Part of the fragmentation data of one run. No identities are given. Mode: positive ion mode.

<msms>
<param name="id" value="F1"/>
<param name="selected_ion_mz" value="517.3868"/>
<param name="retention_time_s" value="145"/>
<x>217.0100 219.0240 219.1337 237.1449 239.1607 301.2257 323.0943 378.3536 456.9969 458.2597 459.3789 517.3857</x>
<rel_int>6 4 6 30 28 9 7 10 11 11 8 100</rel_int>
</msms>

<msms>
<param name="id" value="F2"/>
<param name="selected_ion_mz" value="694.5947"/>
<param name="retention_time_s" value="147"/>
<x>100.1120 217.0221 579.5342 634.4360 694.5916</x>
<rel_int>4 5 100 18 35</rel_int>
</msms>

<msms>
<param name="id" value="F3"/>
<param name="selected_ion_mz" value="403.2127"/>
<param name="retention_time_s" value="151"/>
<x>209.0774 321.2077 343.2029 362.2200 385.2921 386.3098 403.2123</x>
<rel_int>1 12 24 2 1 2 100</rel_int>
</msms>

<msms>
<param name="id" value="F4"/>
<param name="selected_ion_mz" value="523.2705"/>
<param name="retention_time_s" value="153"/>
<x>184.0695 345.2853 403.2099 427.0203 463.0107 463.2217 463.2506 481.2375 487.3960 487.4152 505.4213 523.2707</x>
<rel_int>8 8 100 8 4 25 8 4 12 6 25 55</rel_int>
</msms>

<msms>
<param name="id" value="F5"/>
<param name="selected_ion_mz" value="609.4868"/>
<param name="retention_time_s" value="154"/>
<x>184.0726 327.2264 415.2094 550.3887 551.3867</x>
<rel_int>5 100 14 4 33</rel_int>
</msms>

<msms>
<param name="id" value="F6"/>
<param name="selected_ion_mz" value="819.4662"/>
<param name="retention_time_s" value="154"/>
<x>537.2191 537.3813 701.4332 759.3859 819.4760</x>
<rel_int>100 4 6 4 54</rel_int>
</msms>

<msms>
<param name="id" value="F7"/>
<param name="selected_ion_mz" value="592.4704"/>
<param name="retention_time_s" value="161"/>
<x>277.2162 279.2303 291.2325 319.2672 389.3417 403.3549 425.3465 461.3614 475.3749 521.4305 539.4456 557.4549 575.4650 592.4788</x>
<rel_int>5 16 5 5 8 17 9 13 8 8 14 100 65 29</rel_int>
</msms>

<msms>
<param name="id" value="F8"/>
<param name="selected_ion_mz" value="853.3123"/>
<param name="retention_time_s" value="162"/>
<x>217.0181 659.2834 853.3095</x>
<rel_int>30 65 100</rel_int>
</msms>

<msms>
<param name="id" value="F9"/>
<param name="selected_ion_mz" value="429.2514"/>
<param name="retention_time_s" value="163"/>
<x>295.1964 309.2055 313.2040 369.2289 371.0525 411.3551 429.2517</x>
<rel_int>100 8 14 14 6 10 70</rel_int>
</msms>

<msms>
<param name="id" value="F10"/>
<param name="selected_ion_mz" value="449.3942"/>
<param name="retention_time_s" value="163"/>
<x>59.0630 111.1175 146.8696 195.0332 322.3133 389.2861 396.3376 396.3545 407.2501 414.2722 414.3210 414.3455 414.3742 414.3958 431.3386 432.3591 449.3876</x>
<rel_int>32 5 4 6 8 5 2 12 7 2 2 12 14 2 10 23 100</rel_int>
</msms>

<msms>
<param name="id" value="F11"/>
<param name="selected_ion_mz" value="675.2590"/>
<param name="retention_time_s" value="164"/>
<x>267.1222 268.1289 323.1832 324.1898 415.1769 416.1713 416.1891 433.1876 434.1873 471.2371 472.2375 489.2473 490.2464 527.2957 528.3069 545.3134 546.3128 584.3666 602.3773 640.4219 658.4429 675.2590</x>
<rel_int>5 3 7 5 4 2 1 4 4 3 4 3 6 4 8 4 15 2 7 1 5 100</rel_int>
</msms>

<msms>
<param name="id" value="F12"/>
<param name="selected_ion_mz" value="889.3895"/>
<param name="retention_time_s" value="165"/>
<x>59.0634 195.0377 253.0897 695.3557 889.3918</x>
<rel_int>6 31 100 31 21</rel_int>
</msms>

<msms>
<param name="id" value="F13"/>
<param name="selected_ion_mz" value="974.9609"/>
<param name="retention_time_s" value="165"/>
<x>581.2460 637.3047 638.3062 654.3261 659.2830 974.9557</x>
<rel_int>18 100 11 12 84 42</rel_int>
</msms>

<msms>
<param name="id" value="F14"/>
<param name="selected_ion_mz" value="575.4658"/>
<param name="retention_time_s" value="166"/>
<x>131.0960 149.1295 195.1358 205.1976 256.0132 277.2051 277.2298 353.2945 384.2755 389.3202 403.3526 403.3690 409.3469 451.3507 459.3818 463.3524 475.3884 493.3564 539.4182 539.4575 557.4564 575.4623</x>
<rel_int>4 4 5 3 4 4 3 4 6 4 7 8 9 6 6 4 6 3 3 9 65 100</rel_int>
</msms>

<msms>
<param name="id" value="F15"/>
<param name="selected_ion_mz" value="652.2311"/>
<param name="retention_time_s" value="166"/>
<x>184.0701 184.0795 184.0984 322.2041 353.2515 635.2839</x>
<rel_int>20 5 7 7 9 100</rel_int>
</msms>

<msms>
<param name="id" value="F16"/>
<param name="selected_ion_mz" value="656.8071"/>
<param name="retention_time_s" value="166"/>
<x>527.1848 581.2429 582.2425 583.2462 584.2491 637.2964 639.3076 640.3126</x>
<rel_int>7 8 10 40 6 16 100 25</rel_int>
</msms>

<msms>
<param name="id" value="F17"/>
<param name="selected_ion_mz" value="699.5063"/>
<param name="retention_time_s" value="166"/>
<x>295.1919 313.1969 339.2202 369.2361 387.2289 387.2466 429.2484 461.2661 551.4269 582.2506 583.2338 583.2600 607.4532 607.4767 625.4348 625.4768 637.3284 638.3131 639.3118 639.4820 659.2686 699.5012</x>
<rel_int>32 7 3 44 3 15 11 3 5 6 12 8 13 9 4 36 3 9 31 25 5 100</rel_int>
</msms>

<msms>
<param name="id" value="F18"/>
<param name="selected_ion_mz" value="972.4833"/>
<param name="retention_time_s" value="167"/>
<x>581.2409 637.3009 654.3264 972.4806</x>
<rel_int>14 100 22 14</rel_int>
</msms>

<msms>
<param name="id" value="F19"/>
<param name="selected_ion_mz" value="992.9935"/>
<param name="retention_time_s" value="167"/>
<x>331.2068 353.2494 354.2522 581.2781 637.2584 637.3046 654.3267 660.2838 660.3098 660.3376 661.2868 661.3161 661.4870 662.2826 662.3078 662.3392 662.4893 662.5227 662.8816 695.3112 695.3401 695.3630</x>
<rel_int>5 29 12 26 32 74 28 70 17 12 100 43 8 92 43 17 7 73 16 12 4 25</rel_int>
</msms>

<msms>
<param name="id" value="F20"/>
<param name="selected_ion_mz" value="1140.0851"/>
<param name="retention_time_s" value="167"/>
<x>479.2766 637.2938 637.3274 638.4138 654.3389 655.3018 655.3271 659.2899 659.3250 660.2789 809.4512 809.5945 809.6560 959.4332 974.6094 974.8927 974.9575 975.0038 1019.7161 1140.0753</x>
<rel_int>8 100 34 9 50 9 15 69 9 4 5 59 12 11 5 5 89 6 27 13</rel_int>
</msms>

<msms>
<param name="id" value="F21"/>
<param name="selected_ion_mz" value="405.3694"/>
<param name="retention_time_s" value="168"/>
<x>59.0629 195.0361 295.1950 387.3246 405.3718</x>
<rel_int>80 12 15 11 100</rel_int>
</msms>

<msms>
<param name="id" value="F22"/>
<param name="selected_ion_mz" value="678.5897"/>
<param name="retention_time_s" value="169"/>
<x>239.2368 313.2738 331.2843 348.3108</x>
<rel_int>14 65 100 47</rel_int>
</msms>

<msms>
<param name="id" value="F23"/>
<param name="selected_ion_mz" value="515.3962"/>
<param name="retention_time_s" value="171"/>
<x>181.1631 184.9745 199.1743 200.1755 217.0143 223.0523 231.1425 232.2434 295.1971 321.2030 350.2602 353.2708 387.2332 387.2499 409.2186 438.3993 455.2143 455.2367 479.2197 497.4298 498.4239 515.3898</x>
<rel_int>16 11 9 9 16 9 18 7 65 6 100 9 25 16 13 7 7 23 10 5 34 71</rel_int>
</msms>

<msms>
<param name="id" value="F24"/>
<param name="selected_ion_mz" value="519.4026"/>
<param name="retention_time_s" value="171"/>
<x>239.1628 295.1998 303.2259 325.2701 325.2939 459.2165 519.4035</x>
<rel_int>23 1 5 13 1 1 100</rel_int>
</msms>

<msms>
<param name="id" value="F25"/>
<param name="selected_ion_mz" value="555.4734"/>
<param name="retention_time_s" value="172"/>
<x>59.0633 180.9771 207.0334 208.0351 224.0626 267.9964 281.0522 282.0550 355.0714 356.0703 356.0937 361.2346 371.1020 372.1004 377.1977 391.2117 435.2501 441.2183 451.2369 495.2693 497.2787 555.4732</x>
<rel_int>23 3 3 3 3 3 6 6 7 16 3 3 13 24 10 6 4 6 49 3 51 100</rel_int>
</msms>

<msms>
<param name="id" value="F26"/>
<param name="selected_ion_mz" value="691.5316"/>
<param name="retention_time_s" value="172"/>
<x>184.0724 195.0348 217.0187 353.1898 497.2710 527.2226 527.2623 545.2655 550.4717 571.2520 631.1780 631.2673 631.4219 689.3210 691.5274</x>
<rel_int>5 12 1 1 1 2 2 1 2 1 1 2 1 1 100</rel_int>
</msms>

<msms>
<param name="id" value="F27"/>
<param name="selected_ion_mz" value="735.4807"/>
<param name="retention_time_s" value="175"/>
<x>195.0327 196.0420 295.1945 353.2698 369.2188 379.2765 379.3009 387.2428 405.1950 405.2123 541.2830 620.4882 625.4686 673.1479 673.4161 673.4501 675.3286 675.3724 675.4772 699.5281 733.1434 735.4824</x>
<rel_int>11 5 10 8 8 21 10 8 6 6 6 12 12 5 13 6 10 11 13 11 5 100</rel_int>
</msms>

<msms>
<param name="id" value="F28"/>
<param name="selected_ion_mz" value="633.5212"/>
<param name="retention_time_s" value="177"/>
<x>59.0629 100.1125 116.9676 195.0355 299.1446 335.1878 353.2002 421.3904 513.2399 527.2490 529.2471 531.2819 533.2701 534.2892 573.1852 573.2671 573.3275 615.4293 616.1862 616.4622 631.2726 633.5142</x>
<rel_int>14 2 2 11 2 2 5 1 1 1 1 2 1 6 3 3 6 4 1 2 1 100</rel_int>
</msms>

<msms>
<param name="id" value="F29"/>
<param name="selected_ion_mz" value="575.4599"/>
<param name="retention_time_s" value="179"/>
<x>135.1194 195.0413 195.0571 217.0124 321.2287 379.2781 381.2941 389.3460 411.0542 433.3262 441.3793 453.1915 513.1620 515.1876 515.3030 515.3239 539.4342 540.2885 557.4484 557.4692 558.3934</x>
<rel_int>8 10 7 21 17 14 9 5 10 50 15 52 17 32 6 11 6 11 100 34 6</rel_int>
</msms>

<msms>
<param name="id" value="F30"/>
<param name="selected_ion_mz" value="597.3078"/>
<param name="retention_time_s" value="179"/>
<x>59.0621 195.0381 245.2270 263.2363 281.2482 299.2560 317.2695 403.2060 526.4606 535.2149 537.2026 537.2225 544.3655 544.4712 544.4908 561.4827 562.4895 579.4697 579.4960 580.4999 595.3865 597.3074</x>
<rel_int>11 2 1 1 6 2 3 1 1 2 1 1 1 2 2 2 11 1 4 3 1 100</rel_int>
</msms>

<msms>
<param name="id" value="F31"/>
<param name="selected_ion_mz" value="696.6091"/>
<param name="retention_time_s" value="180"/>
<x>59.0622 100.1140 184.0710 237.1266 337.2028 355.2143 581.5490 633.4008 635.4626 636.3539 636.4103 636.4323 636.4611 637.3193 637.3514 679.4222 696.6082</x>
<rel_int>14 15 2 3 2 4 29 10 4 15 5 3 45 3 3 18 100</rel_int>
</msms>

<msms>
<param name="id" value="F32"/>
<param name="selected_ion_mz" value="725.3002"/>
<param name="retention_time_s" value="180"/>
<x>116.9694 195.0368 427.0160 621.0128 621.0378 621.0682 663.2084 725.2994</x>
<rel_int>9 100 31 5 23 9 8 35</rel_int>
</msms>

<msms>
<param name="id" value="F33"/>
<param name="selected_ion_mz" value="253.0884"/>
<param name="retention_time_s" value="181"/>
<x>59.0633 116.9685 134.9788 195.0368 253.0905</x>
<rel_int>40 72 7 100 9</rel_int>
</msms>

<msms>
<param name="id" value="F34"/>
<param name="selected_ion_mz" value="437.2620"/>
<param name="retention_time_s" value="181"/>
<x>59.0629 195.0375 214.9420 256.9665 272.9067 274.9869 316.9858 328.2990 335.9804 375.2577 376.8877 377.0040 377.1945 402.3318 419.3388 420.3712 420.3814</x>
<rel_int>39 10 6 100 10 5 20 7 4 6 10 6 5 19 6 8 5</rel_int>
</msms>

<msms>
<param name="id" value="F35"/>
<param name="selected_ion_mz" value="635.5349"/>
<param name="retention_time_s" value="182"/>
<x>59.0639 97.0771 195.0376 279.0954 337.2021 341.1989 355.2170 373.2243 419.1900 441.9840 509.3170 553.2368 553.2601 575.2269 617.9927 618.1839 618.4050 618.4541</x>
<rel_int>34 4 13 6 11 6 100 18 5 5 8 7 27 10 6 4 4 9</rel_int>
</msms>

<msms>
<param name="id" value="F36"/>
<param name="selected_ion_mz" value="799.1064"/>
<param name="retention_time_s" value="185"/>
<x>217.0188 411.0439 587.0681 605.0748 781.0841 799.1120</x>
<rel_int>69 100 18 28 9 14</rel_int>
</msms>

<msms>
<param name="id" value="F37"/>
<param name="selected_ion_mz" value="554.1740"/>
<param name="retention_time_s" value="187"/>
<x>207.0327 223.0640 266.9988 281.0510 297.0823 355.0705 371.1004 537.1484 554.1743</x>
<rel_int>11 26 18 21 6 71 100 9 19</rel_int>
</msms>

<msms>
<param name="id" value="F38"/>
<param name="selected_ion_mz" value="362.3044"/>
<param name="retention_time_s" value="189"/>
<x>85.1030 97.1006 109.1043 240.9888 253.2453 253.2531 253.2680 271.2596 327.2891 344.0357 345.2632 345.2803 345.3007 362.3042</x>
<rel_int>6 7 5 7 13 13 7 18 100 8 6 4 43 47</rel_int>
</msms>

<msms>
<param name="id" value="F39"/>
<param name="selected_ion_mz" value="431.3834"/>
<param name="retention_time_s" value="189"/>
<x>116.9679 152.9897 195.0352 228.1934 237.0833 244.1865 431.3808</x>
<rel_int>19 4 71 4 100 7 31</rel_int>
</msms>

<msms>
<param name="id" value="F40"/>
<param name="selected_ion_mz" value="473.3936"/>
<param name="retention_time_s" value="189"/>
<x>59.0627 88.0761 116.9640 195.0391 237.0806 244.1826 244.2058 279.0340 279.0948 473.3883</x>
<rel_int>18 98 14 74 11 4 7 5 77 100</rel_int>
</msms>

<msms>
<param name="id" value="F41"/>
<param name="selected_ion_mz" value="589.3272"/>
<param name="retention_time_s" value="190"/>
<x>59.0631 195.0355 201.0422 219.0517 232.9818 281.2497 395.0751 395.2814 427.0139 529.2336 589.3273</x>
<rel_int>34 4 6 2 1 2 20 3 2 3 100</rel_int>
</msms>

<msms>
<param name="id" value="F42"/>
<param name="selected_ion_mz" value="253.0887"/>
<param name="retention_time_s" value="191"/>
<x>59.0633 116.9688 134.9782 195.0370 253.0897</x>
<rel_int>36 65 6 100 9</rel_int>
</msms>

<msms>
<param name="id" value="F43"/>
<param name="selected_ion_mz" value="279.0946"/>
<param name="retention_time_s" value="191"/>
<x>98.9766 149.0234 158.9969 159.0330 173.0496 177.0053 177.0422 201.0462 205.0867 219.0183 219.0528 219.0879 279.0918</x>
<rel_int>74 27 45 28 4 5 4 46 3 5 12 6 100</rel_int>
</msms>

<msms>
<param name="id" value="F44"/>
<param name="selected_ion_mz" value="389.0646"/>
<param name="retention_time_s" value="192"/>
<x>116.9680 134.9789 195.0360 371.0522 389.0669</x>
<rel_int>29 4 100 21 8</rel_int>
</msms>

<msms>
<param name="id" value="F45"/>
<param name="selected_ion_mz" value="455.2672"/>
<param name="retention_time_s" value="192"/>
<x>321.2086 335.0406 339.2285 377.2357 395.2476 397.3316 455.2709</x>
<rel_int>100 9 10 6 28 8 59</rel_int>
</msms>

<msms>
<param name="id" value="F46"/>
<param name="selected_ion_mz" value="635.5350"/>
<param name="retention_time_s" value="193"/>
<x>59.0629 116.9729 177.0923 178.0937 184.0716 195.0339 195.0432 237.0815 355.2120 373.2312 441.3376 441.3609 441.9803 509.2953 517.2674 575.2614 635.5312</x>
<rel_int>20 2 7 8 4 2 9 3 25 13 9 5 7 3 7 7 100</rel_int>
</msms>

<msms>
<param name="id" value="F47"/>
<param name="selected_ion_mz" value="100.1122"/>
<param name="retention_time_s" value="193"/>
<x>53.0419 55.0574 83.0875 100.1149</x>
<rel_int>4 100 86 56</rel_int>
</msms>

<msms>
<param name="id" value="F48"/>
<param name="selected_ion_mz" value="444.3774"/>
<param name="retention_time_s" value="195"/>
<x>59.0626 100.1133 309.2119 310.2163 323.2256 324.2293 328.2180 341.2383 342.2435 383.2516 384.2513 444.3733</x>
<rel_int>19 26 22 71 24 100 7 5 18 7 34 25</rel_int>
</msms>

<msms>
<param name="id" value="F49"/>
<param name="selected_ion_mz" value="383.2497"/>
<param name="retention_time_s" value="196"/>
<x>323.2264 324.2293 341.2343 383.2520</x>
<rel_int>100 4 17 33</rel_int>
</msms>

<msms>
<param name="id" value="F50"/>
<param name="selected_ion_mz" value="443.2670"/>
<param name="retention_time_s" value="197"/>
<x>309.2084 323.2246 327.2191 341.2371 383.2489 443.2661</x>
<rel_int>47 100 7 12 22 45</rel_int>
</msms>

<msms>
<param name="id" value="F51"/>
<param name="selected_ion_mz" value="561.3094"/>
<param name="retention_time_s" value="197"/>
<x>217.0168 367.2804 561.3082</x>
<rel_int>100 9 26</rel_int>
</msms>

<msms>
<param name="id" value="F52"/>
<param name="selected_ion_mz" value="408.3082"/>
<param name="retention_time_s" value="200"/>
<x>81.0201 94.0285 122.0584 136.0744 149.0239 150.0903 164.1040 178.1204 192.1350 206.1526 220.1673 221.1746 222.1812 236.1601 248.1646 249.2120 250.1785 266.1733 294.1676 362.3039 408.3068</x>
<rel_int>17 6 4 6 5 5 8 9 8 13 13 84 5 4 7 6 100 24 5 19 52</rel_int>
</msms>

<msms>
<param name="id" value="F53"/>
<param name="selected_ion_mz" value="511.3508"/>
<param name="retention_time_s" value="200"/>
<x>59.0649 184.0869 195.0274 217.0118 317.1739 390.9683 390.9903 451.2281 451.3030 453.3065 511.3557</x>
<rel_int>25 2 11 14 3 16 5 4 7 2 100</rel_int>
</msms>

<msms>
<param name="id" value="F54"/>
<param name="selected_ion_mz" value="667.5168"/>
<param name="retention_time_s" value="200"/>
<x>309.2095 323.2281 327.2165 341.2353 383.2463 473.2909 473.3661 563.2761 607.2560 607.4970 667.5145</x>
<rel_int>15 36 5 5 6 2 6 3 2 32 100</rel_int>
</msms>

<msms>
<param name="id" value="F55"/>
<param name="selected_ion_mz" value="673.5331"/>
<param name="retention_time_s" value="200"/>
<x>329.2438 367.2761 389.2599 613.5040 673.5294</x>
<rel_int>100 15 5 5 54</rel_int>
</msms>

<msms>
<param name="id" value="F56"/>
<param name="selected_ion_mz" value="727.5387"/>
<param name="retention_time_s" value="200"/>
<x>309.2095 323.2249 383.2471 443.2649 607.5009 667.5101</x>
<rel_int>16 19 10 16 18 100</rel_int>
</msms>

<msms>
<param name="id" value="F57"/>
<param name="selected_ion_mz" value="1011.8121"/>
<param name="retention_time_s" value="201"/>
<x>309.2169 635.5094 667.5125 667.5670 668.5137 727.5438 951.6672 951.7626 1011.8006</x>
<rel_int>9 6 100 5 12 8 6 15 95</rel_int>
</msms>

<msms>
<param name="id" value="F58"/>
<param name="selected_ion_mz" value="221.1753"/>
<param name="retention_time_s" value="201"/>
<x>59.0649 73.0310 82.9939 90.9521 91.0517 98.9732 118.9861 161.0281 162.0059 193.1789</x>
<rel_int>59 22 17 18 6 25 100 96 8 35</rel_int>
</msms>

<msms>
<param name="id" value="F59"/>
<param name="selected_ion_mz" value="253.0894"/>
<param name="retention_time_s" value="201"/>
<x>59.0629 116.9686 134.9788 195.0365 253.0900</x>
<rel_int>38 65 5 100 12</rel_int>
</msms>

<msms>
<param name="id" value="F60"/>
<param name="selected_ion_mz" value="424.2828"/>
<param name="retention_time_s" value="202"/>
<x>96.9946 133.0853 149.0255 195.0319 237.1505 239.1486 266.1519 323.2256 341.2412 383.2469 383.2675 389.3474 407.3565 424.2845</x>
<rel_int>5 6 8 4 38 19 7 100 11 22 5 9 5 44</rel_int>
</msms>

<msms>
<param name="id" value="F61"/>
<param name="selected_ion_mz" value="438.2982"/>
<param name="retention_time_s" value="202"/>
<x>113.0000 169.0255 239.1468 421.2670 438.2977</x>
<rel_int>14 78 5 100 18</rel_int>
</msms>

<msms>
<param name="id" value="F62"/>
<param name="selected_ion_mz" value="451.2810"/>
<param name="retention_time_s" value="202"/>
<x>59.0629 268.2763 341.3012 342.3080 416.3468 434.3508 451.2864</x>
<rel_int>5 4 16 45 100 16 5</rel_int>
</msms>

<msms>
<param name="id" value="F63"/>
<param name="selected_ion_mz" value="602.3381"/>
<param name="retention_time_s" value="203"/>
<x>81.0203 206.1538 217.0172 220.1708 221.1742 222.1807 250.1767 266.1695 294.1723 362.3031 408.3072 482.2089 602.3350</x>
<rel_int>5 5 74 8 49 4 46 22 4 24 100 7 77</rel_int>
</msms>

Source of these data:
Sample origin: Homo sapiens
Sample: material: fasted plasma; clinical group: healthy control; method: positive mode QTOF
Study: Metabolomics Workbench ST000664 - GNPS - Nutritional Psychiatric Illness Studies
